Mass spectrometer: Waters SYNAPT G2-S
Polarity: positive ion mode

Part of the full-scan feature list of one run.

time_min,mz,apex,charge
3.98,548.900,2.5e3,-
3.98,536.401,2.5e3,-
3.98,471.309,2.1e3,-
4.03,456.316,6.1e3,-
4.03,817.643,5.1e3,-
4.03,415.272,5.0e3,-
4.03,431.241,4.7e3,-
4.03,799.559,3.9e3,2
4.03,670.448,3.2e3,-
4.03,261.148,2.5e3,-
4.03,877.665,2.4e3,-
4.03,581.894,2.3e3,-
4.03,483.343,2.1e3,-
4.03,758.500,2.1e3,-
4.03,545.344,2.1e3,-
4.03,969.650,2.0e3,-
4.08,528.405,4.2e3,-
4.08,647.934,3.9e3,-
4.08,596.509,3.5e3,-
4.08,427.283,2.9e3,-
4.08,150.027,2.7e3,-
4.08,533.385,2.5e3,-
4.08,572.933,2.5e3,-
4.08,121.029,2.0e3,-
4.13,728.588,6.6e3,1
4.13,529.371,4.6e3,-
4.13,640.535,4.1e3,-
4.13,447.346,3.3e3,-
4.13,836.589,2.6e3,-
4.18,385.234,2.8e3,-
4.18,552.483,2.5e3,-
4.18,678.474,1.8e3,-
4.23,527.904,1.0e4,-
4.23,673.485,4.5e3,-
4.23,771.051,2.7e3,-
4.23,298.347,2.6e3,-
4.23,1170.857,2.6e3,-
4.23,685.565,2.4e3,-
4.28,702.499,7.9e3,-
4.28,740.463,4.0e3,-
